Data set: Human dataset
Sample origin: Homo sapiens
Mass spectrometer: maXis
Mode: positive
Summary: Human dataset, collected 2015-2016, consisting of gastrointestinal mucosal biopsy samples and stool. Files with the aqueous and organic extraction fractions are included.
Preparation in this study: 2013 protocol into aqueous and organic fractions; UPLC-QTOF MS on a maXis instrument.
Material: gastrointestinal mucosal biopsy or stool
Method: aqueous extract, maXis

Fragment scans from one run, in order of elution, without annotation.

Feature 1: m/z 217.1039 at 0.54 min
pic 95.0650 / 11
pic 99.0261 / 9
pic 103.8547 / 7
pic 107.9064 / 8
pic 107.9229 / 9
pic 108.0696 / 8
pic 113.9520 / 9
pic 125.0730 / 13
pic 132.0752 / 9
pic 139.8976 / 8
pic 140.9080 / 7
pic 141.0661 / 7
pic 141.9884 / 7
pic 151.0486 / 8
pic 152.9019 / 8
pic 155.0841 / 8
pic 159.0950 / 9
pic 169.0656 / 7
pic 171.9250 / 8
pic 175.1195 / 8
pic 183.9749 / 11
pic 185.0816 / 9
pic 186.0921 / 7
pic 196.9319 / 9
pic 197.1188 / 9
pic 200.0488 / 10
pic 205.0987 / 7
pic 217.1032 / 100

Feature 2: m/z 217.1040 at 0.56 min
pic 92.8971 / 9
pic 107.0573 / 11
pic 110.0728 / 8
pic 113.9619 / 9
pic 114.1112 / 9
pic 115.0854 / 10
pic 116.0694 / 13
pic 118.0841 / 11
pic 125.0684 / 12
pic 130.0680 / 11
pic 131.9290 / 8
pic 136.9247 / 8
pic 139.0079 / 10
pic 145.9066 / 10
pic 151.9342 / 9
pic 155.9815 / 8
pic 156.0907 / 9
pic 157.0782 / 11
pic 158.9698 / 14
pic 170.9958 / 9
pic 176.9239 / 13
pic 184.0747 / 11
pic 185.0854 / 19
pic 189.0430 / 9
pic 189.9241 / 8
pic 196.9291 / 8
pic 198.0129 / 9
pic 217.1025 / 100

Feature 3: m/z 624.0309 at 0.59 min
pic 393.9695 / 3
pic 455.9850 / 2
pic 475.9917 / 3
pic 477.9874 / 5
pic 540.0034 / 12
pic 558.0140 / 4
pic 622.0283 / 100
pic 624.0303 / 2

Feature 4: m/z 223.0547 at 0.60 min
pic 94.0405 / 8
pic 96.0423 / 7
pic 107.0595 / 34
pic 108.0669 / 79
pic 109.0740 / 23
pic 109.9685 / 8
pic 110.0353 / 7
pic 116.0444 / 8
pic 119.0299 / 8
pic 120.0799 / 21
pic 121.0706 / 8
pic 122.0392 / 7
pic 126.0238 / 7
pic 132.0842 / 8
pic 144.0684 / 8
pic 147.0758 / 7
pic 149.0222 / 73
pic 159.0775 / 8
pic 168.0815 / 9
pic 169.0647 / 11
pic 170.0663 / 21
pic 185.0818 / 87
pic 186.0882 / 100
pic 187.0919 / 30
pic 191.0048 / 7
pic 209.0114 / 13
pic 221.0579 / 21
pic 223.0584 / 13

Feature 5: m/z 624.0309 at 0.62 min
pic 393.9688 / 2
pic 413.9748 / 2
pic 455.9856 / 2
pic 475.9905 / 3
pic 477.9881 / 4
pic 540.0043 / 12
pic 558.0139 / 4
pic 622.0285 / 100
pic 624.0306 / 2

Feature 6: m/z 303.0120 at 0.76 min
pic 102.0905 / 11
pic 107.0608 / 7
pic 108.0672 / 33
pic 118.0517 / 4
pic 124.1188 / 6
pic 129.1034 / 4
pic 134.9739 / 4
pic 142.0832 / 4
pic 147.1193 / 4
pic 157.1231 / 4
pic 158.0688 / 5
pic 169.0606 / 6
pic 170.0657 / 5
pic 183.9480 / 4
pic 185.0819 / 59
pic 185.9891 / 4
pic 186.0883 / 100
pic 187.0921 / 28
pic 204.0336 / 9
pic 205.0333 / 6
pic 206.0301 / 6
pic 219.0444 / 10
pic 221.0559 / 52
pic 222.0604 / 14
pic 223.0523 / 16
pic 224.0630 / 4
pic 224.1021 / 4
pic 246.9482 / 4

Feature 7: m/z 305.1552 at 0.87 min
pic 108.0655 / 21
pic 118.0691 / 8
pic 120.0754 / 7
pic 122.0525 / 7
pic 126.0530 / 9
pic 131.0880 / 9
pic 136.9277 / 9
pic 149.1297 / 8
pic 152.0422 / 8
pic 159.1154 / 8
pic 160.1072 / 8
pic 182.9734 / 7
pic 184.0182 / 9
pic 185.8699 / 9
pic 186.0871 / 8
pic 188.0682 / 10
pic 190.8677 / 7
pic 198.9904 / 9
pic 200.0096 / 7
pic 206.0264 / 9
pic 213.8907 / 9
pic 218.0621 / 8
pic 221.0753 / 10
pic 222.1228 / 8
pic 232.8764 / 9
pic 235.0167 / 8
pic 244.8767 / 8
pic 305.1552 / 100

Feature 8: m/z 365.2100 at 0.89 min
pic 129.1028 / 52
pic 130.0856 / 58
pic 141.1014 / 57
pic 147.1123 / 70
pic 157.0950 / 74
pic 167.0823 / 39
pic 169.0953 / 47
pic 185.0908 / 63
pic 185.1638 / 100
pic 186.0930 / 25
pic 186.1627 / 23
pic 202.1151 / 21
pic 209.0892 / 25
pic 212.1384 / 24
pic 213.1538 / 23
pic 226.1143 / 41
pic 227.1007 / 32
pic 238.1154 / 22
pic 245.1117 / 43
pic 249.0989 / 20
pic 254.1564 / 28
pic 256.1323 / 34
pic 262.1378 / 82
pic 263.1409 / 27
pic 283.1323 / 19
pic 284.1210 / 48
pic 285.1236 / 36
pic 333.1728 / 62

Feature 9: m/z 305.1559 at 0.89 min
pic 95.0902 / 5
pic 110.0699 / 5
pic 132.0821 / 5
pic 136.0430 / 5
pic 144.0805 / 5
pic 144.9407 / 5
pic 145.9764 / 6
pic 152.0887 / 5
pic 157.1307 / 5
pic 161.0846 / 5
pic 170.0563 / 8
pic 173.0399 / 5
pic 173.1252 / 5
pic 175.1217 / 5
pic 178.9785 / 5
pic 179.0476 / 5
pic 186.0892 / 11
pic 190.8705 / 5
pic 207.1136 / 5
pic 208.0730 / 5
pic 221.0516 / 5
pic 223.0550 / 9
pic 224.0636 / 5
pic 228.0603 / 5
pic 229.1588 / 5
pic 239.0748 / 5
pic 265.0450 / 5
pic 305.1565 / 100

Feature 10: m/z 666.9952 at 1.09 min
pic 129.1041 / 4
pic 152.0568 / 5
pic 166.0852 / 4
pic 173.0032 / 3
pic 174.9591 / 3
pic 232.9913 / 4
pic 261.9923 / 3
pic 308.9407 / 3
pic 329.1619 / 3
pic 384.1304 / 4
pic 415.9781 / 6
pic 418.9590 / 3
pic 436.0844 / 3
pic 439.1157 / 3
pic 455.9828 / 3
pic 478.9862 / 3
pic 526.8209 / 3
pic 553.0773 / 3
pic 558.9973 / 4
pic 569.0808 / 3
pic 602.0205 / 3
pic 602.0651 / 5
pic 619.3854 / 3
pic 622.0251 / 100
pic 622.1006 / 11
pic 622.1714 / 4
pic 623.0280 / 16
pic 624.0305 / 4

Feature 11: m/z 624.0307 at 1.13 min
pic 393.9682 / 4
pic 455.9851 / 3
pic 475.9914 / 3
pic 477.9874 / 5
pic 540.0045 / 12
pic 558.0138 / 5
pic 622.0287 / 100
pic 624.0318 / 2

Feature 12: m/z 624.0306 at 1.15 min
pic 393.9691 / 3
pic 415.9708 / 2
pic 455.9855 / 3
pic 475.9915 / 3
pic 477.9879 / 5
pic 540.0045 / 12
pic 558.0143 / 4
pic 622.0288 / 100
pic 624.0290 / 3

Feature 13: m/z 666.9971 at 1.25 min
pic 183.0783 / 3
pic 273.1213 / 3
pic 326.3514 / 3
pic 331.9489 / 6
pic 337.2787 / 3
pic 344.2726 / 4
pic 371.9795 / 4
pic 378.9509 / 3
pic 380.9386 / 3
pic 393.9643 / 5
pic 424.8752 / 3
pic 441.0381 / 3
pic 477.9903 / 4
pic 479.8871 / 3
pic 505.9132 / 3
pic 513.3667 / 4
pic 513.8802 / 3
pic 516.4519 / 3
pic 540.0013 / 10
pic 540.9999 / 7
pic 549.9031 / 3
pic 585.7214 / 4
pic 602.0115 / 4
pic 621.7505 / 3
pic 622.0258 / 100
pic 622.1121 / 5
pic 623.0297 / 21
pic 624.0322 / 4

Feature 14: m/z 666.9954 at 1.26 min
pic 106.0499 / 2
pic 130.1066 / 2
pic 135.0385 / 2
pic 184.0612 / 2
pic 198.0325 / 2
pic 200.9805 / 2
pic 234.0212 / 2
pic 266.9836 / 2
pic 313.2002 / 2
pic 329.9558 / 3
pic 333.0066 / 2
pic 357.2496 / 2
pic 375.9734 / 2
pic 378.9664 / 2
pic 393.9593 / 2
pic 413.9769 / 5
pic 425.4326 / 2
pic 429.2293 / 2
pic 477.9890 / 4
pic 478.9862 / 2
pic 495.9925 / 2
pic 500.7357 / 2
pic 539.9958 / 11
pic 602.0277 / 4
pic 609.2169 / 2
pic 622.0264 / 100
pic 623.0233 / 10
pic 648.9875 / 2

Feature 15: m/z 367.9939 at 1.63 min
pic 100.9906 / 19
pic 136.0601 / 15
pic 137.0881 / 13
pic 145.0186 / 32
pic 159.0775 / 13
pic 159.9763 / 13
pic 163.0285 / 23
pic 164.1159 / 13
pic 181.0365 / 16
pic 189.0425 / 37
pic 207.0515 / 36
pic 209.0919 / 14
pic 217.8682 / 17
pic 227.1185 / 13
pic 233.0688 / 59
pic 247.9320 / 17
pic 251.0773 / 52
pic 252.0848 / 13
pic 259.0830 / 13
pic 277.0939 / 70
pic 281.1008 / 14
pic 283.1271 / 17
pic 291.0568 / 14
pic 306.1588 / 17
pic 320.1650 / 14
pic 321.1194 / 100
pic 322.1288 / 16
pic 335.2119 / 14

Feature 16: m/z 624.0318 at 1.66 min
pic 393.9691 / 3
pic 413.9749 / 2
pic 415.9711 / 2
pic 455.9860 / 2
pic 475.9927 / 3
pic 477.9879 / 5
pic 540.0044 / 13
pic 558.0140 / 5
pic 622.0287 / 100
pic 624.0306 / 2

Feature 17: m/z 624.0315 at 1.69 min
pic 393.9682 / 3
pic 455.9854 / 2
pic 475.9922 / 3
pic 477.9879 / 5
pic 540.0045 / 12
pic 558.0140 / 4
pic 622.0287 / 100
pic 624.0314 / 2

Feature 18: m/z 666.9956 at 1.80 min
pic 131.9564 / 4
pic 136.0608 / 6
pic 177.1058 / 3
pic 188.0059 / 3
pic 206.9761 / 3
pic 252.9187 / 3
pic 269.9275 / 3
pic 290.9246 / 3
pic 294.9049 / 3
pic 296.9703 / 3
pic 355.8495 / 3
pic 415.9681 / 4
pic 442.9310 / 3
pic 455.9894 / 3
pic 457.9858 / 6
pic 477.9842 / 5
pic 540.0035 / 15
pic 540.0974 / 3
pic 541.0137 / 4
pic 558.0211 / 5
pic 561.9972 / 3
pic 564.9486 / 4
pic 602.0219 / 6
pic 621.8712 / 3
pic 622.0258 / 100
pic 623.0299 / 16
pic 624.0405 / 4
pic 627.4752 / 3

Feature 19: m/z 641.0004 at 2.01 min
pic 167.9244 / 26
pic 168.1099 / 18
pic 226.9807 / 17
pic 244.0454 / 16
pic 245.9340 / 18
pic 250.9059 / 16
pic 251.0193 / 18
pic 272.0940 / 20
pic 319.6602 / 16
pic 339.0625 / 15
pic 344.1766 / 17
pic 400.1619 / 18
pic 410.0235 / 22
pic 410.9659 / 20
pic 422.6654 / 16
pic 440.4120 / 21
pic 455.9819 / 15
pic 463.8980 / 15
pic 465.0847 / 16
pic 493.2246 / 22
pic 497.9994 / 16
pic 520.0039 / 17
pic 536.7170 / 18
pic 582.0328 / 22
pic 602.0217 / 100
pic 603.0306 / 19
pic 617.9663 / 17
pic 620.9842 / 19

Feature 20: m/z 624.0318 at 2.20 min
pic 393.9688 / 3
pic 455.9846 / 2
pic 475.9911 / 2
pic 477.9876 / 4
pic 540.0037 / 11
pic 558.0145 / 3
pic 622.0287 / 100

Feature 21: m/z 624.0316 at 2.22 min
pic 393.9690 / 3
pic 413.9741 / 2
pic 455.9856 / 2
pic 475.9913 / 3
pic 477.9875 / 5
pic 540.0043 / 12
pic 558.0138 / 5
pic 622.0288 / 100
pic 624.0317 / 2

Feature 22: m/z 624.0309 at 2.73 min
pic 393.9688 / 3
pic 455.9853 / 2
pic 475.9912 / 3
pic 477.9871 / 5
pic 540.0037 / 12
pic 558.0134 / 4
pic 622.0284 / 100

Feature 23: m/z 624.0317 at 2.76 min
pic 393.9688 / 3
pic 415.9695 / 2
pic 455.9849 / 3
pic 475.9915 / 3
pic 477.9880 / 5
pic 540.0045 / 12
pic 558.0145 / 4
pic 622.0283 / 100
pic 624.0311 / 3

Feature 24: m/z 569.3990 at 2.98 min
pic 93.0466 / 5
pic 101.0680 / 5
pic 127.0883 / 5
pic 129.1022 / 10
pic 130.0846 / 6
pic 136.0776 / 6
pic 141.0944 / 6
pic 144.0994 / 6
pic 147.0782 / 6
pic 147.1123 / 6
pic 148.1191 / 6
pic 159.1126 / 5
pic 166.0979 / 6
pic 183.1454 / 6
pic 185.1639 / 18
pic 213.1571 / 30
pic 214.1590 / 8
pic 226.1556 / 9
pic 233.0673 / 8
pic 244.1632 / 100
pic 244.2070 / 7
pic 322.2240 / 5
pic 326.2485 / 8
pic 350.1020 / 6
pic 371.1862 / 5
pic 374.6601 / 6
pic 452.1864 / 5
pic 569.3958 / 26

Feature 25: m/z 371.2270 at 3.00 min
pic 55.9489 / 13
pic 100.0515 / 13
pic 110.0875 / 12
pic 120.0819 / 14
pic 121.0422 / 14
pic 129.1042 / 16
pic 130.0930 / 15
pic 133.0850 / 100
pic 135.1030 / 15
pic 141.1110 / 13
pic 157.0999 / 15
pic 177.1115 / 47
pic 185.1657 / 12
pic 196.1434 / 13
pic 215.0549 / 12
pic 215.1191 / 12
pic 220.1569 / 13
pic 229.9250 / 13
pic 235.0440 / 12
pic 239.1503 / 20
pic 247.9351 / 33
pic 265.9517 / 12
pic 297.9898 / 21
pic 298.2150 / 12
pic 311.9435 / 15
pic 336.0933 / 14

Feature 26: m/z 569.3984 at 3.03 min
pic 102.0577 / 18
pic 120.0820 / 17
pic 125.0618 / 13
pic 136.0758 / 16
pic 147.1126 / 34
pic 148.1158 / 14
pic 175.1169 / 13
pic 178.9518 / 14
pic 183.1465 / 19
pic 185.1630 / 56
pic 213.1559 / 71
pic 226.1579 / 21
pic 236.1119 / 15
pic 242.1550 / 15
pic 244.1649 / 100
pic 245.1635 / 20
pic 304.1762 / 13
pic 339.1912 / 16
pic 350.1543 / 13
pic 357.2501 / 25
pic 369.6829 / 14
pic 403.1507 / 14
pic 413.8887 / 16
pic 481.2665 / 17
pic 504.6890 / 17
pic 565.2495 / 14
pic 567.7919 / 14
pic 569.4000 / 43

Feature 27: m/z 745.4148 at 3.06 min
pic 68.9321 / 9
pic 129.1108 / 8
pic 141.0024 / 11
pic 147.0735 / 8
pic 185.1010 / 8
pic 217.1120 / 9
pic 223.1103 / 8
pic 225.1237 / 9
pic 248.1198 / 17
pic 253.1653 / 17
pic 253.2160 / 10
pic 279.1373 / 8
pic 399.2330 / 16
pic 441.6519 / 9
pic 493.6751 / 8
pic 496.1781 / 9
pic 557.3771 / 8
pic 558.0296 / 11
pic 589.2916 / 11
pic 617.3586 / 15
pic 622.0364 / 9
pic 692.8904 / 8
pic 699.2254 / 8
pic 699.9352 / 10
pic 705.9739 / 8
pic 721.9990 / 22
pic 728.3835 / 11
pic 745.4140 / 100

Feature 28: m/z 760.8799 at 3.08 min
pic 102.0525 / 12
pic 141.1005 / 28
pic 169.0947 / 26
pic 185.0881 / 15
pic 195.0739 / 18
pic 213.0860 / 21
pic 240.1348 / 33
pic 241.0803 / 22
pic 241.1333 / 21
pic 311.1707 / 26
pic 324.1160 / 14
pic 342.1267 / 100
pic 343.1278 / 31
pic 360.1354 / 40
pic 408.2221 / 20
pic 413.1641 / 37
pic 414.1645 / 14
pic 426.2335 / 17
pic 431.1729 / 26
pic 444.2447 / 29
pic 541.2968 / 45
pic 542.2997 / 16
pic 546.2988 / 13
pic 612.3339 / 24
pic 677.9600 / 30
pic 695.9709 / 24
pic 721.9563 / 14
pic 739.9593 / 19

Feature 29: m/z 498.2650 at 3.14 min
pic 129.1013 / 35
pic 136.0696 / 16
pic 144.1162 / 13
pic 145.1010 / 12
pic 152.1402 / 12
pic 159.0701 / 14
pic 167.0837 / 13
pic 171.1107 / 31
pic 175.1154 / 15
pic 175.9465 / 12
pic 183.1132 / 36
pic 187.1429 / 100
pic 188.1467 / 19
pic 202.0500 / 12
pic 209.1237 / 15
pic 215.1349 / 14
pic 231.0913 / 15
pic 240.1337 / 15
pic 240.9686 / 13
pic 258.1094 / 17
pic 284.1733 / 12
pic 295.2121 / 14
pic 338.2066 / 16
pic 344.1790 / 20
pic 345.1825 / 16
pic 363.1346 / 14
pic 438.2394 / 15
pic 460.2619 / 13

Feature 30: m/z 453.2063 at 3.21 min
pic 101.0681 / 14
pic 105.0696 / 12
pic 110.0719 / 31
pic 120.0767 / 11
pic 127.0860 / 13
pic 129.0995 / 21
pic 152.0568 / 14
pic 153.0241 / 13
pic 158.0839 / 12
pic 159.9739 / 12
pic 169.0158 / 14
pic 183.9777 / 13
pic 189.0881 / 13
pic 199.1768 / 12
pic 201.1158 / 14
pic 235.1203 / 12
pic 242.1189 / 13
pic 257.2013 / 12
pic 260.0976 / 12
pic 307.1127 / 12
pic 326.8759 / 13
pic 332.6658 / 14
pic 349.1805 / 13
pic 351.1876 / 14
pic 389.1921 / 12
pic 394.3974 / 13
pic 451.2133 / 17
pic 453.2086 / 100

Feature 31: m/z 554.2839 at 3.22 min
pic 110.0715 / 17
pic 115.0837 / 16
pic 119.0538 / 16
pic 136.0742 / 32
pic 143.0790 / 19
pic 157.1322 / 100
pic 158.1367 / 14
pic 169.1019 / 17
pic 183.1494 / 22
pic 185.1272 / 78
pic 187.1056 / 17
pic 193.0954 / 31
pic 195.0841 / 19
pic 199.0679 / 17
pic 200.0967 / 14
pic 240.0931 / 15
pic 256.1680 / 33
pic 257.1651 / 19
pic 258.1439 / 15
pic 276.1510 / 16
pic 279.0926 / 19
pic 336.1195 / 31
pic 341.1815 / 15
pic 343.3474 / 14
pic 344.1423 / 24
pic 375.2203 / 20
pic 436.2106 / 20
pic 490.2448 / 16

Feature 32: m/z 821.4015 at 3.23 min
pic 129.1004 / 27
pic 130.0476 / 21
pic 169.0955 / 33
pic 213.0835 / 24
pic 231.0958 / 22
pic 241.0803 / 36
pic 258.1505 / 20
pic 259.0913 / 25
pic 260.0881 / 19
pic 276.1543 / 33
pic 298.1401 / 21
pic 314.1367 / 19
pic 316.1153 / 46
pic 324.1174 / 24
pic 332.1423 / 26
pic 342.1270 / 100
pic 342.1956 / 19
pic 343.1261 / 48
pic 360.1343 / 59
pic 399.1828 / 20
pic 413.1646 / 84
pic 431.1753 / 26
pic 472.2726 / 43
pic 571.2585 / 18
pic 596.8028 / 29
pic 605.8134 / 44
pic 640.3634 / 46
pic 641.3718 / 35

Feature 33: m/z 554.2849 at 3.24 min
pic 115.0847 / 20
pic 120.0791 / 18
pic 129.1025 / 25
pic 136.0756 / 39
pic 143.0793 / 25
pic 147.1135 / 22
pic 157.1317 / 100
pic 173.0921 / 18
pic 185.1275 / 91
pic 187.1070 / 27
pic 214.1183 / 23
pic 215.1002 / 35
pic 221.0887 / 34
pic 233.0887 / 16
pic 243.1495 / 15
pic 256.1648 / 48
pic 258.1439 / 57
pic 279.0954 / 33
pic 292.1248 / 18
pic 327.2029 / 26
pic 335.1656 / 21
pic 336.1185 / 37
pic 407.1529 / 23
pic 479.1884 / 15
pic 490.2418 / 15
pic 491.2491 / 15
pic 506.2223 / 15
pic 531.2451 / 17

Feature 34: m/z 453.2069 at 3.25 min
pic 110.0705 / 15
pic 132.1026 / 11
pic 136.0757 / 10
pic 140.1098 / 10
pic 155.0916 / 11
pic 156.0724 / 16
pic 157.0758 / 10
pic 159.0902 / 14
pic 173.1261 / 19
pic 183.1474 / 12
pic 185.1010 / 12
pic 192.0919 / 11
pic 201.1288 / 15
pic 215.1716 / 10
pic 227.1126 / 16
pic 234.9070 / 10
pic 239.0870 / 10
pic 251.9429 / 10
pic 309.6749 / 10
pic 310.1753 / 10
pic 321.1262 / 11
pic 361.1941 / 12
pic 372.6776 / 11
pic 377.1383 / 10
pic 385.1830 / 13
pic 436.2346 / 10
pic 451.2110 / 14
pic 453.2079 / 100

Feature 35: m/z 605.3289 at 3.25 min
pic 110.0711 / 19
pic 129.1006 / 68
pic 130.1066 / 20
pic 156.0753 / 100
pic 183.1475 / 39
pic 184.1505 / 22
pic 185.0875 / 17
pic 186.0858 / 16
pic 198.0857 / 17
pic 200.1735 / 17
pic 209.1054 / 32
pic 210.1581 / 16
pic 213.0861 / 15
pic 216.0938 / 17
pic 227.1127 / 41
pic 258.1092 / 29
pic 271.2095 / 15
pic 285.1862 / 17
pic 287.1354 / 33
pic 299.2039 / 20
pic 326.1776 / 17
pic 428.1881 / 15
pic 443.2511 / 15
pic 470.2509 / 15
pic 472.2587 / 15
pic 473.2337 / 19
pic 515.5083 / 14
pic 605.3304 / 44

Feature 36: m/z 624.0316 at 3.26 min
pic 393.9692 / 3
pic 455.9861 / 3
pic 475.9915 / 3
pic 477.9879 / 5
pic 540.0041 / 12
pic 558.0137 / 4
pic 622.0284 / 100
pic 624.0319 / 2

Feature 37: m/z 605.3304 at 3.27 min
pic 110.0707 / 36
pic 111.0719 / 17
pic 115.0837 / 15
pic 129.1026 / 51
pic 138.1258 / 16
pic 156.0770 / 100
pic 171.0731 / 13
pic 171.1121 / 13
pic 183.1468 / 34
pic 186.0877 / 14
pic 200.1744 / 12
pic 209.1019 / 17
pic 216.0955 / 18
pic 227.1119 / 55
pic 228.1675 / 19
pic 258.1080 / 14
pic 286.1365 / 13
pic 371.1919 / 16
pic 372.2274 / 12
pic 414.2341 / 17
pic 415.2392 / 12
pic 457.2475 / 12
pic 473.2449 / 13
pic 511.2613 / 13
pic 553.3040 / 15
pic 587.2841 / 12
pic 599.3554 / 12
pic 605.3294 / 31

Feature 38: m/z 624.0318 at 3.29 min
pic 393.9687 / 3
pic 455.9847 / 3
pic 475.9915 / 3
pic 477.9881 / 5
pic 540.0044 / 12
pic 558.0142 / 4
pic 622.0287 / 100

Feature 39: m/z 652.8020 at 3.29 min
pic 120.0840 / 14
pic 129.1017 / 100
pic 130.0900 / 16
pic 147.1111 / 13
pic 198.1304 / 14
pic 203.0707 / 16
pic 215.1315 / 18
pic 226.1178 / 42
pic 229.1240 / 13
pic 244.1314 / 32
pic 244.1649 / 18
pic 247.0613 / 18
pic 258.1431 / 39
pic 268.1247 / 19
pic 326.1502 / 14
pic 389.2384 / 27
pic 415.1591 / 22
pic 455.2534 / 13
pic 458.1320 / 12
pic 467.2133 / 16
pic 490.6763 / 13
pic 501.2161 / 15
pic 501.6924 / 14
pic 534.2699 / 13
pic 544.2036 / 28
pic 590.2568 / 13
pic 630.2865 / 13
pic 652.8001 / 15

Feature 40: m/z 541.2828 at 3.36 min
pic 110.0714 / 39
pic 129.0679 / 22
pic 129.1007 / 36
pic 143.1202 / 53
pic 147.1130 / 22
pic 156.0763 / 100
pic 157.0791 / 31
pic 157.1360 / 28
pic 158.0949 / 28
pic 159.0769 / 36
pic 171.1114 / 66
pic 172.1166 / 27
pic 187.0724 / 27
pic 187.1096 / 42
pic 215.1357 / 25
pic 216.0984 / 57
pic 226.1570 / 25
pic 227.1113 / 91
pic 240.1026 / 29
pic 258.1075 / 52
pic 286.1385 / 65
pic 287.1346 / 87
pic 329.1835 / 24
pic 357.1720 / 36
pic 361.1411 / 22
pic 383.1861 / 22
pic 397.2174 / 27
pic 400.2160 / 46

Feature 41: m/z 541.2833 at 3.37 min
pic 110.0694 / 44
pic 129.1031 / 30
pic 136.0792 / 26
pic 141.0638 / 16
pic 143.1163 / 55
pic 156.0758 / 90
pic 159.0747 / 22
pic 167.0780 / 16
pic 171.1116 / 50
pic 181.1030 / 18
pic 186.0873 / 23
pic 197.1239 / 17
pic 209.1011 / 15
pic 216.0975 / 20
pic 227.1123 / 100
pic 243.1272 / 15
pic 257.1262 / 15
pic 265.1290 / 16
pic 268.1266 / 18
pic 286.1379 / 61
pic 287.1354 / 39
pic 311.1724 / 15
pic 326.1790 / 26
pic 340.9767 / 16
pic 357.1730 / 32
pic 357.2140 / 15
pic 397.2195 / 23
pic 498.2346 / 15

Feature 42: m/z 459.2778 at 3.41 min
pic 108.0427 / 17
pic 110.0695 / 11
pic 115.0560 / 13
pic 129.1016 / 27
pic 133.0842 / 100
pic 140.0788 / 12
pic 142.0903 / 11
pic 147.1148 / 12
pic 167.0729 / 11
pic 167.0944 / 11
pic 171.1311 / 11
pic 174.9538 / 12
pic 177.1113 / 43
pic 183.1482 / 14
pic 194.0887 / 13
pic 201.1214 / 20
pic 209.1121 / 12
pic 240.1344 / 12
pic 241.0766 / 12
pic 293.1722 / 11
pic 295.1269 / 11
pic 301.1055 / 15
pic 309.1049 / 11
pic 313.2067 / 22
pic 340.9709 / 11
pic 353.2049 / 13
pic 358.9848 / 17
pic 446.2212 / 11

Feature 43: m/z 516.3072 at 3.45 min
pic 119.0495 / 10
pic 129.1016 / 31
pic 130.0493 / 31
pic 130.1474 / 11
pic 131.1152 / 10
pic 136.0745 / 17
pic 145.0627 / 10
pic 147.0744 / 43
pic 154.0512 / 12
pic 173.1268 / 100
pic 201.1220 / 24
pic 208.1188 / 11
pic 209.0989 / 11
pic 212.1036 / 13
pic 216.1304 / 22
pic 229.1161 / 19
pic 233.1322 / 11
pic 265.1207 / 12
pic 267.1103 / 15
pic 291.1132 / 11
pic 308.1656 / 10
pic 330.0497 / 14
pic 343.2307 / 14
pic 357.2045 / 10
pic 368.1824 / 11
pic 382.2529 / 10
pic 392.7412 / 11
pic 419.7324 / 11

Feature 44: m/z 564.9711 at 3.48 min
pic 108.0444 / 18
pic 110.0711 / 41
pic 112.0916 / 11
pic 120.0766 / 15
pic 129.0986 / 32
pic 130.0835 / 13
pic 138.0611 / 12
pic 147.1102 / 29
pic 156.0109 / 100
pic 173.1263 / 28
pic 177.0980 / 10
pic 178.1317 / 19
pic 201.1233 / 13
pic 207.1965 / 11
pic 223.1543 / 21
pic 226.1167 / 21
pic 251.1481 / 49
pic 255.1461 / 10
pic 261.1618 / 16
pic 285.0182 / 90
pic 297.1657 / 14
pic 318.1163 / 11
pic 344.1787 / 13
pic 355.2276 / 23
pic 379.2077 / 22
pic 410.2398 / 14
pic 499.3224 / 11
pic 564.9678 / 19

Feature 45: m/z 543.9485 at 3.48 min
pic 127.0862 / 16
pic 129.1035 / 56
pic 145.0598 / 27
pic 171.0746 / 17
pic 183.1493 / 16
pic 185.0914 / 28
pic 199.1043 / 16
pic 201.1204 / 32
pic 213.0865 / 48
pic 226.1538 / 61
pic 233.0677 / 26
pic 240.1340 / 16
pic 256.1673 / 16
pic 277.0946 / 28
pic 280.1213 / 18
pic 284.1237 / 33
pic 286.1353 / 18
pic 303.1049 / 18
pic 306.1459 / 18
pic 355.1515 / 17
pic 365.1405 / 18
pic 454.1991 / 16
pic 471.3263 / 27
pic 472.3282 / 20
pic 497.2223 / 100
pic 498.2235 / 22
pic 523.2714 / 19
pic 541.2815 / 18

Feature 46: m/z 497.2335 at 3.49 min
pic 98.0633 / 7
pic 108.0428 / 13
pic 110.0698 / 18
pic 116.0368 / 7
pic 129.0999 / 14
pic 133.0639 / 7
pic 136.0754 / 8
pic 147.1145 / 9
pic 156.0095 / 8
pic 161.0922 / 7
pic 169.1295 / 9
pic 171.0730 / 8
pic 187.0903 / 7
pic 200.0961 / 10
pic 201.0861 / 8
pic 226.1192 / 10
pic 227.0984 / 10
pic 268.0988 / 9
pic 296.1317 / 9
pic 342.9719 / 8
pic 344.1340 / 7
pic 358.9574 / 7
pic 358.9870 / 11
pic 369.2053 / 9
pic 472.2497 / 7
pic 479.2387 / 10
pic 495.2380 / 11
pic 497.2332 / 100

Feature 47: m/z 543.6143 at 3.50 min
pic 116.0701 / 20
pic 127.0490 / 51
pic 129.1019 / 90
pic 145.0602 / 23
pic 147.1137 / 23
pic 155.1140 / 32
pic 161.0887 / 32
pic 171.1077 / 20
pic 183.1118 / 20
pic 185.0901 / 50
pic 189.0651 / 18
pic 201.1208 / 40
pic 213.0869 / 94
pic 226.1541 / 83
pic 227.1570 / 23
pic 246.1784 / 38
pic 284.1232 / 100
pic 285.1245 / 24
pic 286.1356 / 24
pic 323.1772 / 18
pic 325.2224 / 33
pic 374.2757 / 19
pic 408.1858 / 22
pic 453.2038 / 22
pic 471.3277 / 31
pic 472.3263 / 24
pic 497.2267 / 50
pic 541.2854 / 28

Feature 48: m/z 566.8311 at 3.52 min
pic 101.0711 / 3
pic 108.0446 / 15
pic 110.0715 / 6
pic 129.0635 / 3
pic 129.1011 / 5
pic 130.0130 / 4
pic 136.0741 / 3
pic 156.0107 / 95
pic 157.0151 / 4
pic 173.1272 / 11
pic 185.0910 / 3
pic 201.1225 / 16
pic 202.1326 / 4
pic 212.1023 / 3
pic 213.0841 / 5
pic 216.1327 / 4
pic 223.1521 / 4
pic 228.1317 / 3
pic 230.1125 / 6
pic 231.0957 / 6
pic 248.1345 / 3
pic 254.1501 / 4
pic 267.0056 / 3
pic 285.0192 / 100
pic 286.0240 / 10
pic 287.0167 / 6
pic 400.2458 / 3
pic 515.3118 / 3

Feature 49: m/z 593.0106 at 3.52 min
pic 110.0691 / 3
pic 120.0798 / 3
pic 129.1028 / 2
pic 185.0918 / 3
pic 201.1252 / 2
pic 212.1413 / 2
pic 307.0011 / 100
pic 308.0044 / 14
pic 308.9984 / 50
pic 310.0010 / 5
pic 310.9933 / 4
pic 325.0087 / 6

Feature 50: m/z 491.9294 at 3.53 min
pic 102.0530 / 13
pic 129.1012 / 57
pic 147.0774 / 10
pic 147.1139 / 15
pic 157.0601 / 12
pic 175.0706 / 15
pic 186.1219 / 16
pic 187.1057 / 21
pic 189.0858 / 16
pic 190.0840 / 11
pic 197.1627 / 9
pic 203.0649 / 10
pic 217.0836 / 16
pic 226.1532 / 11
pic 238.1202 / 12
pic 243.1535 / 9
pic 244.1640 / 100
pic 245.1663 / 15
pic 265.1367 / 13
pic 272.0865 / 14
pic 283.1392 / 9
pic 290.0943 / 27
pic 301.1501 / 26
pic 357.2520 / 12
pic 370.1702 / 18
pic 389.1680 / 9
pic 396.2248 / 25
pic 414.2329 / 23

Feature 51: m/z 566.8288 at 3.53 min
pic 92.0487 / 3
pic 108.0440 / 12
pic 120.0638 / 3
pic 120.0820 / 2
pic 129.1023 / 2
pic 130.0139 / 3
pic 156.0106 / 100
pic 157.0148 / 5
pic 159.0765 / 3
pic 173.1274 / 11
pic 174.1327 / 4
pic 187.1074 / 2
pic 201.1210 / 4
pic 213.0896 / 4
pic 216.1337 / 4
pic 230.1126 / 4
pic 231.0999 / 6
pic 254.1469 / 2
pic 285.0196 / 87
pic 286.0217 / 6
pic 287.0145 / 6
pic 343.2289 / 2
